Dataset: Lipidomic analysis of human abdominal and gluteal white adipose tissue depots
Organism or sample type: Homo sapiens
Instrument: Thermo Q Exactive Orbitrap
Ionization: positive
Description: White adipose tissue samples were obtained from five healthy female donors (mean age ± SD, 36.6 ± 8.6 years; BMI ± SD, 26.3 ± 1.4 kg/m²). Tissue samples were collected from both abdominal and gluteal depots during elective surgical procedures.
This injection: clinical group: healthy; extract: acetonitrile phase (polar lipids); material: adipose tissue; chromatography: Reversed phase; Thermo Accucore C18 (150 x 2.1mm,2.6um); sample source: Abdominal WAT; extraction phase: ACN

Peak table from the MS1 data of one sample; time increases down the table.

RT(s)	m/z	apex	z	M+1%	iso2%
667	550.218	4.7e5	1	51	-
667	779.576	3.1e5	-	-	-
667	775.072	1.8e5	-	-	-
667	802.573	1.6e5	-	-	-
667	483.342	1.0e5	-	-	-
670	1072.310	4.7e5	1	89	81
670	760.474	3.4e5	-	-	-
670	986.529	3.1e5	1	54	-
670	902.519	2.6e5	-	-	-
670	760.454	1.8e5	-	-	-
670	908.516	1.6e5	-	-	-
670	598.505	1.6e5	-	-	-
670	603.460	1.2e5	-	-	-
673	848.559	5.2e5	1	42	-
673	634.542	4.4e5	-	-	-
673	797.624	3.7e5	-	-	-
673	704.558	3.5e5	1	51	-
673	880.537	2.4e5	-	-	-
673	639.497	2.4e5	-	-	-
673	925.505	1.6e5	-	-	-
673	935.530	1.5e5	-	-	-
673	927.726	1.2e5	-	-	-
673	502.375	1.2e5	-	-	-
673	526.363	1.0e5	-	-	-
673	269.248	9.7e4	-	-	-
673	593.944	9.0e4	-	-	-
673	371.327	8.4e4	-	-	-
673	682.600	8.2e4	-	-	-
676	858.600	4.2e5	1	39	-
676	795.069	2.8e5	-	-	-
676	783.636	2.1e5	-	-	-
676	820.581	2.1e5	-	-	-
676	917.562	2.0e5	-	-	-
676	968.558	1.6e5	-	-	-
676	1054.520	1.6e5	-	-	-
676	890.540	1.1e5	-	-	-
676	363.228	9.8e4	-	-	-
676	626.537	9.1e4	-	-	-
676	300.202	8.7e4	-	-	-
678	753.562	3.3e5	-	-	-
678	809.650	2.5e5	-	-	-
678	546.456	2.3e5	-	-	-
678	925.712	2.2e5	1	55	-
678	920.752	1.7e5	-	-	-
678	816.587	1.4e5	-	-	-
678	521.658	1.1e5	-	-	-
678	257.100	8.8e4	-	-	-
681	821.580	2.0e5	-	-	-
681	581.564	1.6e5	-	-	-
681	586.503	1.5e5	-	-	-
681	553.391	1.0e5	-	-	-
684	766.536	4.6e5	-	-	-
684	758.600	2.4e5	1	42	-
684	263.237	8.4e4	-	-	-
684	640.895	8.3e4	-	-	-
686	782.602	3.6e5	1	38	-
686	608.525	1.6e5	-	-	-
686	531.409	9.6e4	-	-	-
686	474.380	8.3e4	-	-	-
686	298.246	6.9e4	-	-	-
689	779.606	3.5e5	-	-	-
689	762.503	3.4e5	-	-	-
689	688.527	1.7e5	-	-	-
689	892.541	1.5e5	-	-	-
689	804.584	1.5e5	-	-	-
689	689.534	1.3e5	-	-	-
689	934.525	1.1e5	-	-	-
689	656.548	1.1e5	-	-	-
689	400.182	8.8e4	-	-	-
692	794.569	4.7e5	-	-	-
692	866.540	4.6e5	-	-	-
692	365.278	2.4e5	-	-	-
692	706.574	2.4e5	-	-	-
692	1012.543	2.0e5	1	53	-
692	928.534	1.6e5	-	-	-
692	906.553	1.3e5	-	-	-
692	476.330	1.1e5	-	-	-
692	363.294	9.3e4	-	-	-
694	880.509	2.4e5	-	-	-
694	550.630	1.7e5	-	-	-
694	692.520	1.1e5	-	-	-
694	565.389	7.7e4	-	-	-
697	429.374	9.5e4	-	-	-
697	659.483	8.5e4	2	82	-
700	663.497	3.1e5	1	55	-
700	658.542	3.0e5	1	43	-
700	686.559	1.9e5	-	-	-
700	459.303	7.6e4	-	-	-
702	796.526	1.5e5	-	-	-
702	773.547	7.6e4	-	-	-
705	774.545	2.8e5	1	50	-
705	591.462	1.9e5	-	-	-
705	586.505	1.3e5	-	-	-
705	537.357	1.2e5	-	-	-
705	261.093	7.1e4	-	-	-
708	798.540	4.6e5	-	-	-
708	856.508	2.2e5	-	-	-
708	820.526	1.7e5	-	-	-
708	736.527	1.6e5	-	-	-
708	924.495	1.5e5	-	-	-
